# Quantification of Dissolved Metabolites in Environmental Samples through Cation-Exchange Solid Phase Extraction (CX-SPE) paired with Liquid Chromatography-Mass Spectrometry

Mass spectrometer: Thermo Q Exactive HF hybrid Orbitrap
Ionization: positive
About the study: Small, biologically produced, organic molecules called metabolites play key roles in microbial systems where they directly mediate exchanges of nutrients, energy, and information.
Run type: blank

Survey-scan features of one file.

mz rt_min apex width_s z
85.040 7.57 1.9e4 46 -
163.001 7.58 5.4e4 11 -
136.022 7.60 6.0e4 24 -
90.916 7.60 4.3e4 14 -
102.055 7.60 2.3e4 24 -
140.959 7.60 2.0e4 21 -
257.152 7.61 8.5e4 33 -
150.965 7.61 7.9e4 8 -
181.647 7.61 5.9e4 18 -
136.994 7.61 5.4e4 17 -
180.379 7.61 5.4e4 20 -
216.095 7.61 4.2e4 13 -
202.993 7.61 4.1e4 15 -
329.280 7.61 3.9e4 84 -
590.063 7.61 3.4e4 13 -
722.510 7.61 3.0e4 33 -
178.986 7.61 2.8e4 14 -
280.121 7.61 2.6e4 7 -
613.245 7.63 5.2e4 28 -
430.058 7.63 4.3e4 12 -
212.901 7.63 3.4e4 44 -
154.086 7.63 2.4e4 24 -
430.021 7.63 2.2e4 18 -
115.948 7.65 1.1e5 17 -
579.688 7.65 4.3e4 27 -
453.190 7.65 3.1e4 75 -
317.171 7.65 2.9e4 18 -
361.016 7.65 2.9e4 8 -
198.186 7.65 2.8e4 8 -
379.172 7.65 2.6e4 8 -
100.087 7.65 2.4e4 22 -
156.102 7.65 2.0e4 6 -
235.913 7.65 1.9e4 8 -
172.109 7.65 1.9e4 20 -
181.190 7.66 3.3e4 14 -
399.347 7.66 3.2e4 100 -
96.058 7.66 3.1e4 128 -
543.155 7.66 2.9e4 10 -
429.279 7.66 2.2e4 11 -
230.048 7.68 9.2e4 13 -
218.970 7.68 4.5e4 11 -
385.197 7.68 4.0e4 90 -
406.203 7.68 3.5e4 112 -
313.996 7.68 3.3e4 39 -
314.018 7.68 2.6e4 41 -
181.139 7.68 2.5e4 9 -
170.097 7.68 2.3e4 10 -
403.234 7.68 2.2e4 10 -
149.014 7.68 1.9e4 6 -
113.046 7.68 1.8e4 7 -
291.112 7.69 4.5e4 11 -
439.211 7.69 4.2e4 64 -
188.128 7.69 2.7e4 20 -
641.145 7.69 2.5e4 11 -
136.097 7.69 2.3e4 9 -
304.175 7.69 2.2e4 14 -
91.042 7.69 2.2e4 28 -
580.190 7.69 1.8e4 10 -
105.034 7.69 1.8e4 10 -
245.113 7.71 1.9e4 18 -
257.165 7.71 1.7e4 8 -
157.133 7.71 1.6e4 8 -
475.143 7.72 4.9e4 52 -
371.229 7.72 2.8e4 20 -
297.160 7.72 2.4e4 11 -
369.598 7.72 1.9e4 8 -
68.050 7.72 1.8e4 13 -
219.047 7.72 1.7e4 7 -
152.071 7.74 1.9e4 13 -
272.152 7.74 1.4e4 9 -
124.039 7.76 2.1e4 5 -
122.060 7.76 1.9e4 17 -
185.128 7.76 1.7e4 9 -
680.995 7.76 1.7e4 28 -
411.260 7.77 2.5e4 58 -
680.481 7.77 2.0e4 9 -
121.076 7.77 2.0e4 15 -
229.199 7.77 2.0e4 11 -
179.118 7.77 2.0e4 9 -
104.107 7.77 1.6e4 20 -
503.124 7.79 1.1e5 80 -
474.144 7.79 7.7e4 34 -
176.139 7.79 6.6e4 19 -
126.077 7.79 3.5e4 38 -
170.165 7.79 1.8e4 8 -
448.164 7.80 2.7e4 26 -
506.205 7.80 2.5e4 16 -
153.066 7.80 2.1e4 43 -
313.143 7.80 2.1e4 9 -
124.100 7.80 1.9e4 7 -
207.124 7.80 1.9e4 13 -
331.202 7.80 1.9e4 4 -
67.030 7.82 1.7e4 6 -
255.044 7.84 2.4e4 10 -
156.102 7.84 1.6e4 4 -
208.133 7.85 3.2e4 20 -
224.100 7.85 2.3e4 21 -
136.971 7.85 2.1e4 20 -
564.258 7.87 2.0e4 12 -
98.060 7.87 1.7e4 11 -
412.390 7.88 1.1e5 4 -
354.337 7.88 6.3e4 6 -
368.600 7.88 3.6e4 40 -
152.118 7.88 2.0e4 9 -
127.062 7.88 2.0e4 8 -
278.903 7.88 2.0e4 13 -
108.056 7.88 1.9e4 34 -
714.211 7.88 1.9e4 24 -
219.047 7.88 1.8e4 7 -
318.170 7.88 1.8e4 10 -
394.234 7.88 1.8e4 5 -
540.534 7.88 1.7e4 16 -
218.936 7.88 1.7e4 14 -
113.084 7.88 1.6e4 6 -
397.398 7.88 1.6e4 13 -
505.120 7.90 5.4e4 46 -
340.619 7.90 3.2e4 40 -
128.071 7.90 2.6e4 55 -
456.156 7.90 2.6e4 29 -
167.111 7.90 2.2e4 10 -
352.260 7.90 2.1e4 9 -
226.211 7.90 2.1e4 21 -
163.050 7.90 2.1e4 7 -
659.287 7.90 1.9e4 8 -
113.046 7.90 1.9e4 19 -
139.097 7.90 1.8e4 7 -
250.941 7.90 1.6e4 17 -
202.180 7.90 1.5e4 11 -
136.021 7.91 4.6e4 9 -
155.054 7.91 3.5e4 10 -
369.101 7.91 2.9e4 85 -
175.098 7.91 1.8e4 14 -
108.045 7.91 1.5e4 5 -
146.118 7.93 2.6e4 20 -
140.071 7.93 1.6e4 6 -
275.104 7.95 2.5e4 31 -
101.108 7.95 1.7e4 14 -
154.086 7.96 2.2e4 32 -
126.086 7.96 1.7e4 7 -
463.136 7.96 1.7e4 5 -
159.030 7.96 1.6e4 16 -
115.095 7.98 1.5e4 7 -
198.149 7.99 2.1e4 60 -
157.134 7.99 1.8e4 10 -
170.081 7.99 1.7e4 22 -
304.176 7.99 1.7e4 9 -
151.032 7.99 1.6e4 11 -
76.076 7.99 1.5e4 9 -
156.102 7.99 1.5e4 6 -
141.034 8.01 3.3e4 14 -
100.051 8.03 3.3e4 17 -
349.994 8.03 2.3e4 28 -
184.108 8.03 1.9e4 19 -
410.183 8.03 1.8e4 8 -
100.087 8.03 1.8e4 4 -
232.137 8.03 1.6e4 6 -
211.867 8.03 1.6e4 10 -
522.248 8.03 1.4e4 6 -
369.599 8.03 1.3e4 7 -
285.181 8.04 2.3e4 18 -
298.176 8.04 2.3e4 7 -
127.062 8.04 2.1e4 5 -
506.206 8.04 1.5e4 8 -
158.096 8.04 1.5e4 9 -
211.294 8.06 3.3e4 32 -
245.149 8.06 1.9e4 29 -
92.071 8.06 1.7e4 7 -
452.322 8.06 1.7e4 11 -
133.064 8.07 3.4e4 64 -
319.055 8.07 1.5e4 10 -
272.152 8.09 2.0e4 4 -
222.113 8.09 2.0e4 13 -
564.259 8.09 1.7e4 11 -
252.025 8.09 1.6e4 12 -
658.251 8.09 1.6e4 7 -
335.158 8.09 1.5e4 6 -
105.045 8.10 9.5e4 14 -
98.060 8.10 2.1e4 19 -
212.323 8.10 1.5e4 13 -
132.056 8.10 1.5e4 12 -
208.170 8.10 1.4e4 7 -
174.112 8.10 1.4e4 7 -
152.071 8.12 2.1e4 35 -
112.040 8.12 1.9e4 7 -
82.053 8.13 2.0e4 15 -
218.936 8.13 1.8e4 7 -
659.287 8.13 1.6e4 15 -
140.071 8.13 1.5e4 7 -
257.152 8.15 5.7e4 16 -
427.155 8.15 2.4e4 20 -
217.107 8.15 2.2e4 29 -
122.060 8.15 2.2e4 8 -
166.086 8.15 2.2e4 49 -
120.056 8.15 2.1e4 26 -
136.076 8.15 1.9e4 15 -
121.040 8.15 1.8e4 8 -
185.129 8.15 1.8e4 10 -
243.134 8.15 1.8e4 7 -
113.084 8.15 1.7e4 11 -
189.074 8.15 1.6e4 10 -
115.050 8.15 1.6e4 9 -
214.180 8.15 1.4e4 8 -
184.170 8.17 2.7e4 81 -
278.903 8.17 1.8e4 7 -
121.076 8.17 1.6e4 11 -
198.186 8.17 1.5e4 4 -
102.055 8.18 2.1e4 16 -
108.081 8.18 1.9e4 35 -
137.071 8.18 1.9e4 6 -
211.169 8.18 1.4e4 5 -
179.118 8.20 1.5e4 10 -
162.103 8.21 2.2e4 45 -
304.175 8.21 1.9e4 8 -
262.143 8.21 1.8e4 7 -
218.211 8.21 1.8e4 7 -
220.133 8.21 1.6e4 23 -
235.108 8.21 1.5e4 12 -
88.022 8.23 2.0e4 54 -
208.170 8.23 1.9e4 12 -
84.045 8.23 1.7e4 15 -
170.027 8.23 1.7e4 8 -
257.152 8.24 6.3e4 12 -
126.895 8.24 5.3e4 10 -
548.073 8.24 4.4e4 7 -
313.143 8.24 2.3e4 28 -
148.112 8.24 1.8e4 26 -
92.071 8.24 1.8e4 8 -
188.092 8.24 1.5e4 9 -
140.107 8.24 1.5e4 19 -
124.897 8.26 5.3e4 11 -
176.092 8.26 2.6e4 23 -
153.102 8.26 2.0e4 27 -
229.199 8.26 1.8e4 11 -
178.986 8.26 1.7e4 12 -
760.158 8.26 1.5e4 10 -
549.071 8.28 8.3e4 9 -
337.983 8.28 7.6e4 9 -
335.985 8.28 7.0e4 10 -
162.113 8.28 4.3e4 16 -
496.119 8.28 3.6e4 13 2
312.144 8.28 2.4e4 21 -
132.066 8.28 2.0e4 14 -
390.575 8.28 1.8e4 8 -
391.574 8.28 1.8e4 7 -
68.050 8.28 1.7e4 23 -
173.071 8.28 1.7e4 16 -
497.118 8.29 5.9e4 7 -
138.055 8.29 4.9e4 29 -
299.160 8.29 3.8e4 160 -
602.661 8.29 2.6e4 11 -
226.108 8.29 2.3e4 47 -
547.073 8.31 8.5e4 9 -
371.229 8.31 1.9e4 18 -
150.091 8.31 1.8e4 8 -
607.029 8.31 1.7e4 8 -
601.662 8.32 2.2e4 11 -
120.081 8.32 2.0e4 26 -
284.160 8.32 1.8e4 15 -
198.185 8.32 1.8e4 8 -
146.081 8.32 1.8e4 25 -
127.062 8.34 2.4e4 17 -
257.165 8.34 2.3e4 20 -
97.065 8.34 2.2e4 66 -
590.064 8.34 1.9e4 9 -
217.089 8.34 1.8e4 15 -
179.118 8.34 1.8e4 16 -
297.160 8.34 1.5e4 17 -
122.060 8.34 1.4e4 6 -
86.097 8.35 1.5e4 15 -
137.071 8.37 1.8e4 12 -
105.045 8.38 1.0e5 11 -
136.022 8.40 5.4e4 29 -
445.667 8.42 6.6e4 46 -
261.121 8.42 3.4e4 28 -
251.223 8.42 3.1e4 89 -
349.994 8.42 2.4e4 4 -
232.137 8.42 2.3e4 8 -
335.158 8.42 2.1e4 28 -
243.134 8.42 1.7e4 11 -
659.287 8.42 1.6e4 5 -
178.119 8.42 1.6e4 6 -
272.152 8.42 1.6e4 10 -
469.704 8.42 1.4e4 7 -
579.688 8.43 4.2e4 24 -
138.969 8.43 2.9e4 63 -
224.100 8.43 2.8e4 111 -
474.646 8.43 2.7e4 27 -
244.134 8.43 1.6e4 25 -
394.189 8.43 1.5e4 13 -
427.155 8.45 2.5e4 44 -
102.067 8.45 2.4e4 46 -
410.374 8.45 1.6e4 14 -
121.076 8.45 1.6e4 7 -
156.991 8.45 1.5e4 7 -
212.323 8.45 1.3e4 24 -
578.274 8.46 1.0e5 141 -
551.210 8.46 2.3e4 22 -
350.612 8.46 2.0e4 15 -
207.124 8.46 1.8e4 6 -
164.093 8.46 1.8e4 8 -
406.056 8.46 1.5e4 9 -
78.956 8.48 2.8e4 169 -
68.050 8.48 2.3e4 9 -
176.139 8.48 1.7e4 15 -
422.203 8.48 1.6e4 6 -
105.034 8.48 1.4e4 15 -
236.081 8.49 5.4e4 138 -
153.027 8.49 4.0e4 12 -
131.045 8.49 3.1e4 8 -
180.109 8.49 1.9e4 49 -
184.108 8.49 1.7e4 9 -
136.021 8.51 5.2e4 6 -
143.154 8.51 3.2e4 51 -
430.021 8.51 2.5e4 29 -
252.025 8.51 1.9e4 23 -
226.211 8.51 1.9e4 34 -
563.079 8.51 1.8e4 20 -
289.176 8.51 1.7e4 31 -
156.102 8.51 1.6e4 4 -
340.619 8.53 3.1e4 51 -
475.644 8.53 2.4e4 10 -
126.086 8.53 1.4e4 19 -
448.164 8.54 3.6e4 34 -
400.887 8.54 2.1e4 17 -
218.936 8.54 2.1e4 25 -
452.321 8.54 1.9e4 9 -
372.961 8.54 1.9e4 24 -
181.170 8.54 1.8e4 10 -
340.123 8.56 7.1e4 25 -
106.053 8.56 5.6e4 8 -
580.687 8.56 3.0e4 22 -
561.082 8.56 2.4e4 24 -
233.112 8.56 2.1e4 10 -
115.050 8.56 1.5e4 21 -
161.096 8.56 1.4e4 9 -
256.059 8.57 6.2e4 135 -
275.104 8.57 2.8e4 45 -
92.071 8.57 2.0e4 18 -
219.047 8.57 1.9e4 5 -
580.189 8.57 1.8e4 14 -
397.580 8.59 2.6e4 16 -
154.050 8.59 2.2e4 98 -
245.113 8.59 2.1e4 8 -
319.055 8.59 2.0e4 11 -
298.176 8.59 1.9e4 9 -
208.170 8.59 1.8e4 6 -
401.207 8.59 1.6e4 8 -
120.081 8.59 1.5e4 8 -
369.101 8.60 2.3e4 21 -
188.128 8.60 2.1e4 10 -
352.259 8.60 2.0e4 10 -
448.193 8.60 1.7e4 10 -
506.039 8.60 1.6e4 7 -
134.118 8.60 1.5e4 8 -
396.168 8.60 1.5e4 9 -
68.462 8.60 1.5e4 6 -
467.147 8.62 5.8e4 46 -
76.076 8.62 1.7e4 5 -
157.134 8.62 1.6e4 10 -
113.046 8.62 1.6e4 13 -
220.133 8.62 1.6e4 10 -
312.144 8.63 1.9e4 20 -
492.237 8.63 1.8e4 18 -
170.100 8.63 1.4e4 12 -
136.971 8.65 3.1e4 51 -
590.063 8.65 2.1e4 14 -
398.125 8.65 1.9e4 17 -
158.118 8.65 1.8e4 48 -
105.045 8.67 9.9e4 21 -
379.592 8.67 2.4e4 7 -
189.019 8.67 2.2e4 40 -
178.986 8.67 1.7e4 11 -
524.216 8.68 4.2e4 75 -
382.201 8.68 1.9e4 7 -
148.112 8.68 1.7e4 5 -
106.053 8.70 6.1e4 11 -
463.136 8.70 2.3e4 40 -
179.118 8.70 1.8e4 7 -
164.107 8.70 1.8e4 8 -
391.190 8.70 1.4e4 8 -
121.076 8.71 1.2e5 5 -
123.055 8.71 1.2e5 5 -
141.066 8.71 1.2e5 4 -
107.061 8.71 1.1e5 4 -
169.097 8.71 1.1e5 8 -
137.107 8.71 1.1e5 4 -
137.071 8.71 1.0e5 4 -
273.146 8.71 1.0e5 5 -
227.211 8.71 9.9e4 7 -
160.108 8.71 9.3e4 4 -
239.149 8.71 8.5e4 5 -
217.108 8.71 7.7e4 8 -
88.051 8.71 7.7e4 4 -
384.221 8.71 6.7e4 12 -
284.161 8.71 6.3e4 5 -
279.158 8.71 6.2e4 5 -
411.261 8.71 5.2e4 4 -
403.234 8.71 5.1e4 6 -
185.129 8.71 5.0e4 4 -
371.092 8.71 4.9e4 6 -
